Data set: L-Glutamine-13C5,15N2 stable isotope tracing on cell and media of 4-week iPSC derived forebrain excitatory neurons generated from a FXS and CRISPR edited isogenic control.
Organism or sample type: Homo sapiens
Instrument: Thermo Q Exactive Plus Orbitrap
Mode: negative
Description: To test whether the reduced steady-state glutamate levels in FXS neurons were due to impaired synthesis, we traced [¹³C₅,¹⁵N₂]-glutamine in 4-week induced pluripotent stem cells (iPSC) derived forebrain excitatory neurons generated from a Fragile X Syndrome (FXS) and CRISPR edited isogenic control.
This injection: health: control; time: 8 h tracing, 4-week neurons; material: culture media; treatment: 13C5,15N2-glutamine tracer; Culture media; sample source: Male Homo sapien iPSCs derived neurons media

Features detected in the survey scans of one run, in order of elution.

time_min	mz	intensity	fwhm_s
1.07	212.075	1.2e5	90
1.12	85.003	1.1e5	16
1.14	139.975	8.7e4	19
1.19	230.105	3.1e5	10
1.19	229.084	2.9e5	6
1.19	117.020	2.7e5	9
1.19	238.085	1.2e5	7
1.19	186.067	1.1e5	9
1.19	244.120	1.0e5	10
1.19	208.063	9.9e4	7
1.19	171.030	8.9e4	10
1.19	175.025	8.8e4	15
1.19	252.090	8.2e4	9
1.21	109.051	1.4e5	19
1.21	164.057	1.3e5	19
1.21	179.093	1.1e5	17
1.21	205.109	9.0e4	6
1.21	182.056	8.7e4	10
1.24	84.019	1.9e5	35
1.24	123.067	1.7e5	17
1.24	181.072	9.6e4	17
1.34	83.013	8.5e4	6
1.36	85.039	1.0e5	14
1.36	96.976	9.1e4	19
1.38	117.020	4.5e5	7
1.38	106.036	1.3e5	10
1.38	129.045	1.2e5	14
1.38	168.041	1.1e5	9
1.38	174.030	1.1e5	14
1.38	154.086	9.6e4	68
1.38	147.075	9.1e4	10
1.38	145.015	8.9e4	9
1.38	126.055	8.8e4	26
1.38	205.109	8.8e4	6
1.38	285.111	8.6e4	10
1.41	226.073	2.6e5	10
1.41	106.048	2.2e5	9
1.41	106.043	1.7e5	10
1.41	124.014	1.6e5	10
1.41	194.057	1.1e5	38
1.41	91.039	1.1e5	45
1.41	213.186	8.6e4	17
1.41	178.081	8.4e4	6
1.41	245.116	8.3e4	7
1.41	148.087	8.3e4	9
1.46	148.062	3.1e5	16
1.46	94.040	2.9e5	10
1.46	100.998	2.8e5	14
1.46	158.054	2.5e5	13
1.46	201.089	2.4e5	16
1.46	134.046	2.4e5	52
1.46	146.046	2.3e5	9
1.46	267.100	1.8e5	7
1.46	253.085	1.7e5	7
1.46	220.084	1.5e5	4
1.46	99.055	1.4e5	51
1.46	123.038	1.3e5	7
1.46	186.067	1.3e5	14
1.46	92.013	1.3e5	43
1.46	231.100	1.2e5	11
1.46	168.077	1.2e5	14
1.46	164.057	1.2e5	13
1.46	160.087	1.2e5	12
1.46	93.027	1.1e5	14
1.46	182.056	1.1e5	12
1.46	85.003	1.1e5	13
1.46	163.050	1.1e5	22
1.46	145.059	1.0e5	16
1.46	103.029	9.7e4	32
1.46	173.065	9.3e4	6
1.46	174.086	9.2e4	14
1.46	245.079	9.0e4	5
1.46	112.998	8.9e4	7
1.46	265.121	8.7e4	14
1.46	83.032	8.7e4	20
1.46	227.094	8.6e4	7
1.46	229.073	8.4e4	26
1.46	204.052	8.3e4	9
1.48	120.032	1.1e5	16
1.48	163.069	1.0e5	9
1.48	234.100	1.0e5	16
1.48	221.068	9.5e4	5
1.48	167.045	8.9e4	46
1.48	236.094	8.4e4	4
1.48	235.074	8.3e4	11
1.48	214.093	8.2e4	6
1.53	80.010	1.1e5	81
1.55	72.992	1.5e5	23
1.58	121.029	2.8e5	6
1.58	122.966	1.0e5	30
1.60	115.058	9.8e4	23
1.63	126.066	8.5e4	7
1.65	197.058	1.2e5	6
1.65	85.003	1.0e5	15
1.65	85.039	9.4e4	10
1.65	130.050	9.3e4	38
1.65	109.051	8.2e4	6
1.67	117.020	3.2e5	10
1.67	109.003	1.3e5	16
1.67	217.084	1.2e5	10
1.67	215.068	1.2e5	17
1.67	143.070	1.1e5	90
1.67	187.081	9.6e4	16
1.67	256.095	9.6e4	4
1.67	176.065	9.6e4	6
1.67	103.029	8.9e4	13
1.67	148.070	8.5e4	10
1.67	182.057	8.3e4	6
1.70	121.029	2.9e5	7
1.72	172.957	3.0e5	71
1.72	228.932	1.6e5	73
1.72	100.984	1.3e5	78
1.72	154.946	1.1e5	19
1.75	206.046	8.2e4	16
1.77	141.030	1.0e5	7
1.77	95.979	1.0e5	49
1.79	117.020	2.7e5	10
1.79	170.996	1.2e5	20
1.79	119.035	1.2e5	9
1.79	106.043	1.0e5	7
1.82	106.044	1.2e5	6
1.82	217.084	9.7e4	7
1.82	131.060	9.3e4	10
1.82	181.051	9.2e4	7
1.82	164.065	8.8e4	7
1.82	186.067	8.6e4	7
1.82	197.058	8.4e4	7
1.82	139.975	8.2e4	12
1.84	176.093	8.9e4	12
1.87	421.227	1.0e5	10
1.89	812.546	7.3e5	11
1.89	339.200	4.9e5	13
1.89	836.546	4.3e5	9
1.89	121.029	3.7e5	16
1.89	840.577	3.7e5	10
1.89	485.283	3.2e5	9
1.89	747.520	1.7e5	9
1.89	858.525	1.2e5	6
1.89	91.039	1.1e5	33
1.90	333.171	1.7e5	10
1.90	473.283	1.6e5	13
1.91	838.562	7.1e5	11
1.91	317.140	4.8e5	9
1.91	788.547	4.3e5	14
1.91	883.537	3.6e5	10
1.91	859.536	3.3e5	9
1.91	786.532	3.2e5	14
1.91	776.563	1.7e5	10
1.91	266.116	1.6e5	3
1.91	808.515	1.5e5	7
1.91	834.529	1.2e5	6
1.91	256.084	1.1e5	3
1.91	417.770	1.1e5	7
1.91	123.044	1.1e5	26
1.91	332.174	8.3e4	4
1.92	393.769	9.7e4	9
1.94	750.546	6.2e5	26
1.94	722.515	4.8e5	19
1.94	768.557	4.4e5	31
1.94	760.515	4.0e5	13
1.94	764.523	3.2e5	13
1.94	724.531	2.7e5	26
1.94	418.777	1.9e5	9
1.94	857.521	1.7e5	10
1.94	404.761	1.4e5	10
1.94	405.769	1.4e5	10
1.94	758.499	1.3e5	10
1.94	379.754	1.1e5	6
1.94	314.247	1.1e5	7
1.94	392.762	9.0e4	10
1.94	279.161	3.4e5	10
1.96	281.249	6.4e5	30
1.96	269.132	4.9e5	9
1.96	748.530	4.2e5	17
1.96	241.057	4.0e5	14
1.96	167.037	3.4e5	16
1.96	269.249	3.2e5	10
1.96	315.075	3.2e5	13
1.96	742.541	2.9e5	27
1.96	536.506	2.4e5	13
1.96	714.510	2.1e5	19
1.96	738.510	1.9e5	13
1.96	740.525	1.9e5	14
1.96	778.578	1.7e5	34
1.96	429.374	1.3e5	10
1.96	298.047	1.2e5	10
1.96	688.494	1.1e5	23
1.96	698.514	9.3e4	24
1.97	297.244	3.7e5	14
1.97	224.027	3.2e5	15
1.97	287.106	1.3e5	9
1.97	562.521	9.2e4	16
1.97	369.302	9.1e4	16
1.97	283.229	8.9e4	10
1.97	299.044	8.7e4	13
1.99	269.213	6.5e5	10
1.99	149.009	6.1e5	16
1.99	166.040	5.3e5	16
1.99	240.059	4.6e5	16
1.99	752.562	3.7e5	31
1.99	268.069	3.3e5	10
1.99	671.467	3.0e5	19
1.99	844.573	2.7e5	20
1.99	107.037	2.5e5	10
1.99	225.025	2.2e5	13
1.99	700.530	1.9e5	27
1.99	412.181	1.7e5	9
1.99	84.019	1.5e5	6
1.99	243.116	1.3e5	9
1.99	299.027	8.8e4	14
1.99	307.192	8.6e4	11
1.99	286.215	8.2e4	10
1.99	282.252	1.1e5	13
1.99	697.482	1.0e5	21
1.99	371.066	9.0e4	13
1.99	251.202	8.7e4	10
2.01	297.047	5.9e5	15
2.01	790.525	5.6e5	16
2.01	248.080	4.5e5	12
2.01	846.589	3.9e5	23
2.01	195.139	3.6e5	14
2.01	795.560	3.1e5	27
2.01	842.557	2.9e5	17
2.01	816.541	2.7e5	14
2.01	870.588	2.6e5	16
2.01	233.155	2.5e5	14
2.01	166.043	2.3e5	20
2.01	299.259	2.0e5	11
2.01	249.186	1.9e5	9
2.01	564.537	1.8e5	16
2.01	868.573	1.5e5	11
2.01	646.455	1.5e5	20
2.01	872.602	1.4e5	6
2.01	311.223	1.4e5	10
2.01	279.233	1.1e5	13
2.01	672.499	9.5e4	23
2.01	253.218	3.1e5	30
2.01	225.186	1.8e5	11
2.01	313.239	1.3e5	11
2.01	669.452	1.2e5	20
2.01	257.213	1.1e5	13
2.01	291.161	1.0e5	14
2.01	299.142	8.8e4	10
2.03	818.558	7.7e5	20
2.03	271.228	5.9e5	10
2.03	197.154	4.8e5	16
2.03	314.078	3.3e5	15
2.03	283.156	3.3e5	14
2.03	380.154	1.9e5	10
2.03	753.565	1.9e5	29
2.03	255.197	1.8e5	11
2.03	845.576	1.4e5	13
2.03	336.328	1.3e5	13
2.03	319.121	1.2e5	13
2.03	275.166	1.1e5	11
2.03	277.181	9.4e4	10
2.04	672.471	1.7e5	20
2.04	643.436	1.6e5	19
2.04	355.168	8.7e4	16
2.06	225.089	6.0e5	3
2.06	228.089	5.2e5	3
2.06	117.020	5.1e5	11
2.06	76.987	4.9e5	11
2.06	239.105	3.8e5	3
2.06	115.014	3.3e5	17
2.06	230.105	3.0e5	3
2.06	226.073	2.6e5	4
2.06	240.089	2.5e5	3
2.06	227.105	2.5e5	4
2.06	251.105	2.4e5	6
2.06	229.084	2.3e5	6
2.06	253.085	2.2e5	4
2.06	223.074	2.1e5	4
2.06	266.117	1.9e5	6
2.06	309.171	1.9e5	13
2.06	197.083	1.8e5	7
2.06	244.084	1.7e5	6
2.06	116.034	1.7e5	16
2.06	282.111	1.7e5	6
2.06	269.116	1.6e5	6
2.06	240.100	1.6e5	4
2.06	267.100	1.5e5	7
2.06	251.166	1.5e5	12
2.06	226.110	1.4e5	4
2.06	241.145	1.4e5	27
2.06	259.095	1.4e5	4
2.06	246.100	1.3e5	4
2.06	231.089	1.3e5	4
2.06	241.121	1.3e5	4
2.06	257.079	1.3e5	6
2.06	296.127	1.3e5	4
2.06	263.105	1.2e5	4
2.06	231.100	1.2e5	4
2.06	226.085	1.2e5	3
2.06	227.069	1.2e5	4
2.06	245.079	1.2e5	4
2.06	253.121	1.2e5	6
2.06	273.111	1.1e5	4
2.06	353.049	1.1e5	10
2.06	271.131	1.1e5	4
2.06	285.111	1.1e5	3
2.06	281.116	1.1e5	4
2.06	284.127	1.1e5	4
2.06	222.078	1.1e5	7
2.06	254.105	1.0e5	4
2.06	115.058	1.0e5	9
2.06	285.135	9.7e4	19
2.06	242.068	9.6e4	4
2.06	271.095	9.5e4	6
2.06	244.138	1.7e5	10
2.06	283.192	1.2e5	11
2.06	565.540	8.3e4	13
2.08	318.117	5.9e5	10
2.08	265.109	4.6e5	11
2.08	645.452	3.8e5	19
2.08	336.128	3.7e5	10
2.08	673.482	3.6e5	24
2.08	221.155	2.6e5	24
2.08	281.140	2.1e5	8
2.08	183.138	2.1e5	20
2.08	385.166	2.0e5	9
2.08	847.592	2.0e5	23
2.08	241.181	1.4e5	14
2.08	239.165	1.2e5	10
2.08	289.112	1.2e5	7
2.08	398.165	1.2e5	10
2.08	295.155	1.0e5	11
2.08	385.179	1.0e5	10
2.08	325.202	9.7e4	10
2.09	236.142	1.4e5	13
2.09	285.207	1.3e5	13
2.09	619.436	1.1e5	20
2.10	794.554	6.4e5	27
2.10	821.577	6.1e5	26
2.10	716.525	2.8e5	29
2.10	223.134	2.7e5	16
2.10	251.129	2.3e5	14
2.10	764.521	2.0e5	6
2.10	370.170	1.6e5	11
2.10	313.166	1.3e5	17
2.10	233.118	8.7e4	7
2.11	674.486	1.6e5	27
2.11	283.138	1.3e5	11
2.11	365.118	1.1e5	9
2.11	334.112	1.0e5	10
2.11	269.176	8.1e4	11
2.13	207.139	6.9e5	14
2.13	161.060	5.2e5	23
2.13	235.134	2.4e5	19
2.13	267.161	2.2e5	11
2.13	401.161	2.2e5	11
2.13	219.103	1.8e5	13
2.13	255.124	1.3e5	17
2.13	726.546	1.2e5	14
2.13	71.013	1.1e5	9
2.13	243.197	1.0e5	9
2.13	263.129	9.5e4	7
2.13	418.160	8.9e4	10
2.13	315.255	8.5e4	10
2.13	699.496	1.2e5	27
2.13	366.138	8.3e4	10
2.15	117.020	3.2e5	10
2.15	169.123	3.0e5	21
2.15	225.149	2.3e5	16
2.15	329.191	2.1e5	9
2.15	100.998	1.6e5	7
2.15	109.003	1.4e5	6
2.15	123.067	1.2e5	7
2.15	227.165	1.2e5	19
2.15	218.104	1.1e5	7
2.15	137.054	9.2e4	6
2.15	255.160	9.0e4	14
2.16	417.156	3.4e5	11
2.18	213.149	2.6e5	16
2.18	273.135	1.4e5	24
2.18	764.564	1.3e5	13
2.18	237.113	4.1e5	12
2.18	229.144	1.5e5	12
2.18	500.280	1.4e5	11
2.18	616.472	1.3e5	23
2.18	647.467	1.2e5	27
2.18	480.311	8.6e4	13
2.20	221.082	3.2e5	8
2.20	171.059	1.9e5	9
2.20	197.118	8.6e4	6
2.20	111.044	8.2e4	9
2.20	667.192	1.9e5	6
2.20	644.504	8.7e4	20
2.22	155.107	7.3e5	16
2.22	119.049	3.9e5	20
2.22	117.034	3.5e5	10
2.22	74.006	3.1e5	7
2.22	193.086	3.0e5	20
2.22	177.055	2.6e5	19
2.22	763.563	2.4e5	19
2.22	99.044	2.1e5	33
2.22	113.060	1.9e5	41
2.22	848.603	1.5e5	27
2.22	139.075	1.2e5	16
2.22	744.556	1.1e5	17
